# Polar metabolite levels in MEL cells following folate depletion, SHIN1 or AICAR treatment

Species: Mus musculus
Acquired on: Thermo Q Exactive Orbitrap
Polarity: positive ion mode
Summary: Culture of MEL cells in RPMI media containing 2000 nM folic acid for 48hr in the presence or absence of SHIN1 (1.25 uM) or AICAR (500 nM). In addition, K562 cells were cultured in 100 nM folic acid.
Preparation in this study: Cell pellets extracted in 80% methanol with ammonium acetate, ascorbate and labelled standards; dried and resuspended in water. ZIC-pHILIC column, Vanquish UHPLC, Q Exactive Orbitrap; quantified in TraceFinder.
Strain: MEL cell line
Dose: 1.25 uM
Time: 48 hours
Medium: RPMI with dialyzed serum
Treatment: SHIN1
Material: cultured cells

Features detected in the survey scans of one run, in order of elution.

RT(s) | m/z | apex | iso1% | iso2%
255 | 547.204 | 2.2e5 | - | -
256 | 267.034 | 2.4e5 | - | -
256 | 427.137 | 2.4e5 | - | -
257 | 257.077 | 1.6e6 | 11 | -
257 | 181.071 | 1.5e6 | 8 | -
257 | 181.084 | 1.2e6 | - | -
257 | 149.045 | 9.7e5 | - | -
257 | 472.110 | 9.5e5 | - | -
257 | 301.075 | 9.1e5 | - | -
257 | 314.092 | 9.1e5 | - | -
257 | 385.150 | 8.5e5 | - | -
257 | 548.200 | 8.1e5 | 19 | -
257 | 307.026 | 7.5e5 | - | -
257 | 198.098 | 6.0e5 | - | -
257 | 340.135 | 5.7e5 | - | -
257 | 216.098 | 5.3e5 | - | -
257 | 224.094 | 4.5e5 | - | -
257 | 489.124 | 4.4e5 | - | -
257 | 556.186 | 3.9e5 | - | -
257 | 390.118 | 3.6e5 | - | -
257 | 390.105 | 3.2e5 | - | -
257 | 146.165 | 2.8e5 | - | -
257 | 204.051 | 2.2e5 | - | -
257 | 285.044 | 2.4e5 | - | -
258 | 391.102 | 5.0e5 | 18 | -
258 | 287.088 | 4.5e5 | - | -
258 | 180.024 | 4.4e5 | - | -
258 | 369.121 | 2.6e5 | - | -
258 | 444.143 | 2.2e5 | - | -
260 | 180.073 | 5.2e5 | - | -
260 | 330.134 | 3.8e5 | - | -
260 | 124.051 | 2.2e5 | - | -
261 | 331.131 | 1.9e6 | 12 | -
261 | 180.151 | 5.4e5 | - | -
261 | 330.147 | 2.9e5 | - | -
261 | 340.105 | 4.2e5 | 25 | -
262 | 107.061 | 1.2e6 | - | -
262 | 139.050 | 8.5e5 | - | -
262 | 428.121 | 7.6e5 | - | -
262 | 298.056 | 5.8e5 | - | -
262 | 405.131 | 3.0e5 | 33 | -
262 | 242.066 | 2.7e5 | - | -
262 | 147.077 | 2.6e5 | - | -
262 | 91.716 | 2.6e5 | - | -
262 | 175.072 | 2.4e5 | - | -
264 | 144.079 | 1.6e6 | - | -
264 | 221.059 | 2.5e5 | - | -
264 | 180.070 | 2.2e5 | - | -
264 | 279.135 | 2.6e5 | - | -
265 | 112.039 | 1.1e6 | - | -
265 | 136.062 | 8.0e5 | - | -
265 | 145.088 | 6.6e5 | - | -
265 | 143.127 | 4.7e5 | - | -
265 | 322.094 | 4.2e5 | - | -
265 | 532.188 | 3.5e5 | 32 | -
265 | 432.093 | 2.4e5 | - | -
266 | 433.076 | 2.5e5 | - | -
267 | 145.086 | 8.9e5 | - | -
267 | 356.119 | 4.4e5 | - | -
267 | 123.040 | 3.4e5 | - | -
267 | 272.124 | 2.7e5 | - | -
268 | 143.076 | 1.4e6 | - | -
268 | 143.087 | 1.2e6 | - | -
268 | 264.144 | 8.0e5 | - | -
268 | 344.067 | 4.8e5 | - | -
268 | 253.082 | 4.5e5 | - | -
268 | 112.087 | 2.8e5 | - | -
268 | 404.148 | 2.6e5 | - | -
268 | 154.061 | 2.2e5 | - | -
268 | 370.075 | 2.5e5 | - | -
270 | 180.095 | 1.1e6 | - | -
270 | 143.088 | 9.7e5 | - | -
270 | 143.090 | 5.9e5 | - | -
270 | 156.066 | 4.8e5 | - | -
270 | 217.071 | 4.4e5 | - | -
270 | 371.138 | 4.0e5 | 30 | -
270 | 236.113 | 3.2e5 | - | -
270 | 143.035 | 3.2e5 | - | -
270 | 180.021 | 2.9e5 | - | -
270 | 117.063 | 2.5e5 | - | -
270 | 370.178 | 2.4e5 | - | -
270 | 142.111 | 2.2e5 | - | -
270 | 293.134 | 4.1e5 | 6 | -
271 | 169.061 | 1.4e6 | - | -
271 | 242.100 | 1.2e6 | - | -
271 | 208.082 | 1.1e6 | - | -
271 | 375.090 | 1.1e6 | - | -
271 | 321.056 | 6.7e5 | - | -
271 | 291.071 | 6.0e5 | - | -
271 | 189.051 | 5.4e5 | - | -
271 | 511.029 | 4.7e5 | 21 | -
271 | 117.082 | 4.5e5 | - | -
271 | 236.077 | 4.4e5 | - | -
271 | 313.053 | 4.3e5 | - | -
271 | 133.077 | 3.1e5 | - | -
271 | 320.060 | 2.5e5 | - | -
271 | 735.573 | 2.5e5 | - | -
271 | 271.043 | 2.4e5 | - | -
271 | 215.122 | 2.2e5 | - | -
271 | 373.105 | 7.1e5 | 21 | -
272 | 239.064 | 9.1e5 | - | -
272 | 181.061 | 4.4e5 | - | -
272 | 243.079 | 3.7e5 | - | -
272 | 262.112 | 3.0e5 | - | -
272 | 206.078 | 2.9e5 | - | -
272 | 290.124 | 2.7e5 | - | -
272 | 270.060 | 2.5e5 | - | -
272 | 298.114 | 2.4e5 | - | -
274 | 263.084 | 7.1e5 | - | -
274 | 218.080 | 6.5e5 | - | -
274 | 300.069 | 5.4e5 | - | -
274 | 361.075 | 4.0e5 | - | -
274 | 394.098 | 3.8e5 | - | -
274 | 346.114 | 2.5e5 | - | -
274 | 230.066 | 2.5e5 | - | -
274 | 146.118 | 2.4e5 | - | -
275 | 121.040 | 4.9e5 | - | -
275 | 166.072 | 2.5e5 | - | -
277 | 218.139 | 6.8e5 | - | -
277 | 180.095 | 5.8e5 | - | -
277 | 349.001 | 4.1e5 | - | -
277 | 446.091 | 3.9e5 | - | -
277 | 371.059 | 3.9e5 | - | -
277 | 247.031 | 3.5e5 | - | -
277 | 403.116 | 3.1e5 | - | -
277 | 262.999 | 2.6e5 | - | -
277 | 719.579 | 2.6e5 | - | -
277 | 445.127 | 2.4e5 | - | -
277 | 194.118 | 2.2e5 | - | -
277 | 148.043 | 2.2e5 | - | -
278 | 186.076 | 1.3e6 | - | -
278 | 185.056 | 1.0e6 | - | -
278 | 128.034 | 8.4e5 | - | -
278 | 114.066 | 7.3e5 | - | -
278 | 446.109 | 6.0e5 | - | -
278 | 235.093 | 4.6e5 | - | -
278 | 212.056 | 3.8e5 | - | -
278 | 162.998 | 3.7e5 | - | -
278 | 178.071 | 3.2e5 | - | -
278 | 329.098 | 3.2e5 | - | -
278 | 189.124 | 3.0e5 | - | -
278 | 288.071 | 2.9e5 | - | -
278 | 206.103 | 2.9e5 | - | -
278 | 175.072 | 2.9e5 | - | -
278 | 210.134 | 2.8e5 | - | -
278 | 260.161 | 2.4e5 | - | -
279 | 115.039 | 1.1e6 | - | -
279 | 370.098 | 1.1e6 | - | -
279 | 409.114 | 9.0e5 | - | -
279 | 306.082 | 7.3e5 | - | -
279 | 349.077 | 6.6e5 | - | -
279 | 134.027 | 5.8e5 | - | -
279 | 201.040 | 5.8e5 | - | -
279 | 441.135 | 5.5e5 | - | -
279 | 424.109 | 5.2e5 | - | -
279 | 296.098 | 5.1e5 | - | -
279 | 266.068 | 4.9e5 | - | -
279 | 409.016 | 4.5e5 | - | -
279 | 632.148 | 4.4e5 | - | -
279 | 359.089 | 3.5e5 | - | -
279 | 320.189 | 3.4e5 | - | -
279 | 403.008 | 2.9e5 | - | -
279 | 271.056 | 2.6e5 | - | -
279 | 326.108 | 2.3e5 | - | -
279 | 352.088 | 2.2e5 | - | -
279 | 424.990 | 2.2e5 | - | -
279 | 512.106 | 2.2e5 | - | -
280 | 387.034 | 1.7e6 | 18 | -
280 | 273.072 | 5.4e5 | - | -
280 | 320.098 | 3.2e5 | - | -
281 | 491.025 | 1.4e6 | - | -
281 | 317.098 | 5.7e5 | 7 | -
281 | 640.115 | 4.0e5 | - | -
281 | 406.098 | 3.3e5 | - | -
281 | 308.079 | 3.2e5 | - | -
281 | 294.082 | 2.9e5 | - | -
281 | 189.059 | 2.8e5 | - | -
281 | 131.082 | 2.6e5 | - | -
281 | 486.053 | 2.2e5 | - | -
281 | 362.126 | 2.2e5 | - | -
281 | 381.083 | 1.8e6 | - | -
282 | 396.095 | 6.0e5 | 22 | -
282 | 151.060 | 3.0e5 | - | -
283 | 331.066 | 6.9e5 | 10 | -
283 | 492.028 | 2.3e5 | - | -
284 | 337.077 | 1.1e6 | 13 | -
284 | 600.122 | 9.9e5 | - | -
284 | 379.087 | 9.2e5 | - | -
284 | 171.029 | 7.7e5 | - | -
284 | 343.049 | 6.8e5 | - | -
284 | 472.124 | 5.5e5 | 23 | -
284 | 556.132 | 5.0e5 | - | -
284 | 279.091 | 4.5e5 | - | -
284 | 498.127 | 4.1e5 | - | -
284 | 177.040 | 3.7e5 | - | -
284 | 237.072 | 3.6e5 | - | -
284 | 449.145 | 3.6e5 | - | -
284 | 490.028 | 3.3e5 | - | -
284 | 599.126 | 3.1e5 | - | -
284 | 508.111 | 3.0e5 | - | -
